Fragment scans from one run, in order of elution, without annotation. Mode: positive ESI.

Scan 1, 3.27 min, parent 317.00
98.9837	100;
174.9914	18;
174.9941	16;
176.9908	6;
174.9874	5

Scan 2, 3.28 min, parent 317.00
98.9837	100;
174.9929	16;
98.9898	15;
174.9902	14;
153.0689	6;
176.9896	6;
290.8580	6;
176.9869	5;
152.0605	5;
152.0631	5;
215.0229	5;
233.0372	5

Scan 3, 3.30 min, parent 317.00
98.9836	100;
174.9899	21;
174.9953	16;
215.0271	11;
176.9880	10;
176.9894	10;
251.0443	10;
153.0699	9;
215.0241	7;
152.0603	7;
57.0702	5;
230.8922	5;
233.0353	5;
233.0400	5;
290.8593	5

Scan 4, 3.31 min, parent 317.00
98.9848	100;
98.9827	93;
98.9898	22;
174.9915	20;
152.0630	8;
153.0714	8;
176.9896	8;
77.0384	6;
75.0249	4;
153.0751	4;
176.9923	4;
215.0244	4;
215.0289	4;
231.9030	4;
233.0341	4;
233.0356	4;
233.0372	4;
251.0415	4;
251.0463	4;
254.8667	4;
281.0537	4

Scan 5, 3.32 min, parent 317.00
98.9836	100;
98.9866	61;
174.9912	13;
176.9893	9;
251.0491	9;
152.0615	7;
153.0698	7;
153.0749	7;
215.0225	7;
215.0285	7;
77.0383	4;
164.8735	4;
164.8748	4;
168.0582	4;
174.9885	4;
174.9953	4;
233.0336	4;
233.0383	4;
247.8949	4;
254.8662	4;
254.8694	4;
254.8760	4

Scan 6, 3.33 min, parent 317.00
98.9837	100;
98.9878	25;
174.9915	20;
174.9888	14;
176.9882	8;
174.9969	7;
176.9923	6;
75.0267	4;
250.9961	4

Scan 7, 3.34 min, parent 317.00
98.9825	100;
174.9912	10;
174.9939	6;
152.0627	5;
77.0392	4;
80.9716	4;
80.9734	4;
153.0698	4;
164.8708	4;
215.0255	4

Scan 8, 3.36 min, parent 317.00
98.9837	100;
174.9943	13;
174.9916	10;
174.9970	10;
153.0689	8;
215.0259	8;
251.0480	8;
152.0605	6;
152.0618	6;
153.0714	6;
176.9869	6;
230.8894	6;
168.0573	4;
175.0051	4;
195.0634	4;
207.0305	4;
210.8774	4;
214.9167	4;
215.0349	4;
215.0379	4;
226.8941	4;
230.8941	4;
233.0341	4;
239.8847	4;
240.8910	4;
252.0498	4;
252.0562	4;
254.8667	4

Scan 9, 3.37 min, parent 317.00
98.9828	100;
98.9879	31;
174.9903	23;
174.9930	20;
176.9870	13;
176.9897	11;
176.9924	8;
251.0044	5;
175.0065	4;
176.9992	4;
59.0310	4;
139.0138	4;
210.8819	4;
215.0245	4;
229.1006	4;
229.1021	4;
253.0001	4

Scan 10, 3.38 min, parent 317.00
98.9838	100;
215.0291	7;
153.0677	6;
174.9904	6;
174.9985	6;
233.0374	6;
152.0607	5;
152.0619	5;
254.8702	5;
289.8480	5

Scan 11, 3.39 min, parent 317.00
98.9848	100;
174.9930	14;
174.9984	4;
152.0606	4;
152.0619	4;
152.0632	4;
153.0690	4;
164.8739	4;
233.0358	4;
283.0470	4;
290.8617	4

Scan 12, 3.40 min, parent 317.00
98.9826	100;
98.9897	18;
174.9900	16;
98.9795	13;
174.9940	11;
176.9853	7;
176.9894	7;
215.0256	7;
215.0271	7;
152.0616	6;
153.0712	6;
168.0544	6;
77.0383	4;
152.0641	4;
215.0316	4;
230.8891	4;
251.0476	4;
282.0516	4;
290.8524	4

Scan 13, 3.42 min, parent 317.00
98.9835	100;
174.9898	14;
174.9939	13;
215.0225	8;
152.0602	7;
152.0640	7;
153.0660	7;
153.0711	7;
176.9893	7;
176.9906	7;
215.0285	7;
174.9966	6;
164.8696	5;
250.9989	5;
176.9865	4;
231.9010	4;
233.0336	4;
290.8557	4;
290.8591	4

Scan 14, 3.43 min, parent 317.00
98.9837	100;
98.9857	73;
98.9897	20;
174.9914	15;
153.0700	9;
176.9867	6;
233.0354	6;
251.0461	6;
290.8560	6;
80.9717	4;
152.0616	4;
213.8870	4;
215.0197	4;
215.0257	4

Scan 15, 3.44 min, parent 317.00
98.9838	100;
174.9903	14;
174.9930	10;
233.0373	7;
100.9867	5;
152.0606	4;
152.0631	4;
153.0727	4;
176.9856	4;
176.9897	4;
215.0260	4;
230.8895	4

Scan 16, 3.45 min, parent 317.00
98.9837	100;
98.9868	60;
98.9888	26;
174.9942	17;
174.9915	11;
153.0676	6;
215.0244	5;
215.0259	5;
215.0304	5;
290.8545	5

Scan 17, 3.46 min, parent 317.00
98.9837	100;
174.9916	25;
98.9919	15;
174.9956	11;
174.9983	10;
176.9896	8;
176.9869	8;
252.9967	4;
176.9951	4;
83.0844	4;
283.0520	4

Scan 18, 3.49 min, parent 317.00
98.9848	100;
98.9889	14;
174.9916	10;
152.0619	10;
215.0260	9;
289.8462	8;
174.9943	6;
176.9911	6;
290.8564	6;
153.0702	5;
164.8726	5;
174.9970	5;
176.9883	5

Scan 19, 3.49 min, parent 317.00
98.9837	100;
98.9878	19;
98.9807	17;
174.9915	16;
174.9956	12;
176.9896	11;
254.8716	6;
174.9983	4;
73.0459	4;
152.0618	4;
153.0751	4;
215.0259	4;
251.0027	4;
283.0485	4

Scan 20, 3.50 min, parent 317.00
98.9837	100;
174.9914	23;
174.9955	17;
176.9908	11;
176.9881	9;
215.0257	6;
176.9854	5;
57.0710	5;
77.0151	5;
153.0687	5;
153.0712	5;
254.8697	5;
290.8612	5;
290.8699	5;
307.8634	5

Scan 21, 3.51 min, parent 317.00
98.9837	100;
98.9867	55;
174.9928	17;
174.9901	6;
176.9895	6;
215.0228	6;
215.0273	6;
233.0354	6;
174.9968	5;
176.9868	5;
77.0393	5

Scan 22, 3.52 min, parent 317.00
98.9836	100;
98.9877	34;
215.0256	9;
174.9927	8;
174.9954	7;
174.9900	6;
176.9907	5

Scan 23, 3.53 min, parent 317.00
98.9836	100;
174.9941	9;
73.0459	6;
251.0428	6;
80.9735	5;
174.9968	5;
251.0525	5

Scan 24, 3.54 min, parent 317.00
98.9837	100;
174.9928	13;
174.9888	7;
176.9895	5;
176.9909	5

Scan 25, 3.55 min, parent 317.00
98.9827	100;
98.9858	56;
174.9929	20;
174.9902	13;
215.0259	9;
153.0714	7;
251.0479	7;
176.9923	5;
282.0485	5;
290.8597	5

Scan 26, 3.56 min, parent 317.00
98.9836	100;
98.9887	20;
174.9913	13;
174.9926	13;
153.0686	8;
215.0285	8;
233.0368	8;
152.0615	6;
215.0241	6;
251.0459	6;
57.0686	4;
164.8722	4;
174.9953	4;
174.9967	4;
175.0007	4;
210.8859	4;
212.8807	4;
225.8926	4;
250.9651	4;
290.8627	4

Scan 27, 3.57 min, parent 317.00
98.9848	100;
174.9889	7;
174.9916	7;
174.9943	7;
215.0245	7;
152.0643	6;
153.0701	6;
164.8712	6;
176.9869	6;
176.9883	6;
228.0961	6;
251.0480	6

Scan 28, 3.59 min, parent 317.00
98.9828	100;
174.9916	17;
176.9883	6;
215.0275	6;
77.0394	5;
174.9957	5;
176.9924	5;
254.8668	5

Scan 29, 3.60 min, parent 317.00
98.9836	100;
174.9927	42;
176.9881	19;
174.9981	10;
250.9976	6;
251.0040	6;
252.9965	6;
221.0845	5;
290.8577	5

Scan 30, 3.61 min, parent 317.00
98.9847	100;
174.9915	18;
174.9888	11;
176.9937	7;
176.9882	6

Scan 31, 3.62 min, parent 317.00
98.9837	100;
174.9929	18;
176.9896	10;
174.9983	7;
153.0714	6;
215.0229	6;
290.8597	6;
73.0468	5;
77.0384	5;
153.0688	5;
215.0334	5

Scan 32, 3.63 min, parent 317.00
98.9837	100;
98.9867	38;
174.9915	31;
174.9942	25;
176.9882	14;
164.8737	12;
174.9982	10;
175.9972	8;
254.8698	7;
176.9936	6;
152.0605	5;
152.0617	5;
215.0228	5;
215.0243	5;
250.9993	5;
251.0025	5;
290.8543	5;
290.8596	5;
131.0334	4;
139.0148	4;
153.0688	4;
153.0700	4;
168.0545	4;
215.0288	4;
253.0031	4;
292.8451	4

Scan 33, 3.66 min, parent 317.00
98.9827	100;
98.9847	96;
174.9928	15;
152.0630	6;
251.0479	6;
57.0340	5;
77.0393	5;
176.9896	5;
282.0519	5

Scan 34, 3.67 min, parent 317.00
98.9838	100;
174.9916	26;
176.9897	17;
176.9924	12;
174.9984	11;
176.9856	9;
215.0275	7;
251.0027	7;
152.0681	5;
153.0689	5;
250.9947	5;
251.0432	5;
253.0017	5;
290.8616	5

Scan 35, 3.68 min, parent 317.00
98.9837	100;
152.0630	10;
59.0309	8;
69.0697	6;
174.9928	6;
174.9942	6;
174.9955	6;
215.0288	6;
251.0446	6;
251.0494	6;
153.0662	5;
227.9034	5

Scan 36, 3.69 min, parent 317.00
98.9837	100;
98.9877	36;
174.9928	25;
215.0258	12;
174.9901	10;
153.0713	9;
174.9968	7;
174.9982	7;
153.0675	7;
152.0629	7;
152.0604	7;
176.9895	7;
282.0483	6;
175.0022	4;
59.0301	4;
230.8892	4;
230.8908	4;
230.8923	4;
233.0339	4;
233.0370	4;
233.0386	4;
290.8543	4;
290.8630	4

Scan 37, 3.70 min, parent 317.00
98.9836	100;
98.9886	17;
98.9907	13;
174.9926	8;
174.9953	7;
174.9899	7;
152.0640	6;
152.0602	5;
251.0458	5;
290.8557	5;
77.0374	4;
215.0255	4;
233.0336	4;
233.0352	4

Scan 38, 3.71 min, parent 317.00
98.9837	100;
174.9941	12;
174.9901	9;
174.9915	9;
215.0273	9;
77.0384	7;
176.9895	6;
215.0228	6;
153.0713	5;
152.0604	5;
251.0462	5;
174.9861	4

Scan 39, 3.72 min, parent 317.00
98.9837	100;
98.9857	97;
174.9915	23;
176.9896	12;
174.9888	9;
174.9983	8;
233.0387	6;
152.0618	4;
222.0842	4;
230.8893	4;
252.9918	4;
254.8683	4;
281.0502	4;
281.0536	4;
283.0467	4;
311.2928	4

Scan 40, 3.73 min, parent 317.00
98.9837	100;
174.9914	22;
174.9941	15;
174.9968	8;
215.0258	8;
176.9868	5;
152.0629	5;
229.1018	5

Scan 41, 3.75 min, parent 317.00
98.9837	100;
98.9888	26;
174.9902	14;
174.9929	14;
176.9883	10;
215.0304	8;
233.0372	6;
254.8683	6;
174.9996	4;
59.0317	4;
149.0244	4;
152.0605	4;
153.0802	4;
176.9937	4;
177.0018	4;
227.9065	4;
230.8909	4;
282.0468	4;
290.8545	4;
290.8562	4;
290.8597	4;
290.8615	4

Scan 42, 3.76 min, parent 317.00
98.9837	100;
174.9915	16;
174.9942	15;
176.9895	6;
176.9868	4;
152.0604	4;
215.0258	4

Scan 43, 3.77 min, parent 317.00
98.9847	100;
174.9928	10;
152.0604	7;
77.0375	6;
168.0544	6;
174.9968	6;
215.0257	6;
215.0272	6;
59.0325	4;
80.9745	4;
80.9763	4;
152.0642	4;
152.0654	4;
153.0725	4;
164.8724	4;
233.0354	4;
290.8560	4

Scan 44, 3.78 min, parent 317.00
98.9846	100;
174.9913	52;
174.9940	32;
176.9908	13;
176.9935	13;
176.9880	10;
215.0287	10;
59.0309	8;
230.8938	8;
251.0007	8;
252.9948	8;
252.9980	8;
254.8713	8;
152.0629	5;
152.0641	5;
152.0654	5;
164.8710	5;
191.0324	5;
240.8875	5;
266.9972	5;
281.0465	5;
289.8509	5;
290.8576	5

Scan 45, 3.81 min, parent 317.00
98.9837	100;
98.9888	21;
174.9901	14;
215.0243	7;
174.9955	7;
153.0700	7;
152.0617	6;
176.9881	6;
251.0494	6;
290.8526	5

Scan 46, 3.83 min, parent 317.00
98.9847	100;
98.9867	46;
98.9888	21;
174.9928	15;
174.9901	8;
176.9882	7;
215.0258	5

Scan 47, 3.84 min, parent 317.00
98.9836	100;
174.9927	11;
174.9886	10;
175.0008	7;
176.9867	7;
174.9981	6;
176.9921	6;
153.0686	5

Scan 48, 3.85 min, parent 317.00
98.9827	100;
174.9915	18;
174.9942	16;
176.9882	8;
152.0630	6;
174.9996	5;
152.0605	5;
153.0688	5;
80.9736	4;
176.9922	4;
215.0273	4;
251.0494	4

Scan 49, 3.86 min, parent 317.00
98.9837	100;
174.9929	21;
174.9902	17;
174.9956	10;
176.9882	8;
174.9996	7;
59.0302	5;
77.0384	5;
176.9909	5;
176.9923	5;
176.9936	5;
176.9950	5;
215.0229	5;
215.0289	5;
250.9978	5

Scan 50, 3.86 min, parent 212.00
207.0332	100;
191.0014	48;
73.0459	22;
77.0393	19;
73.0476	16;
208.0299	16;
191.0071	14;
191.0099	14;
134.0702	13;
77.0366	11;
190.9944	11;
91.0518	11;
93.0697	11;
192.0026	11;
209.0260	11;
209.0275	11;
209.0290	11;
209.0305	11;
205.1611	8;
79.0549	8;
103.0530	8;
107.0502	8;
121.1007	8;
124.9716	8;
128.9624	8;
134.0726	8;
149.0604	8;
154.9823	8

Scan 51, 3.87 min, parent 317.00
98.9837	100;
174.9914	17;
176.9881	6;
174.9968	5;
233.0354	4

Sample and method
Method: in-house method, reversed-phase LC-HRMS
Run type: blank
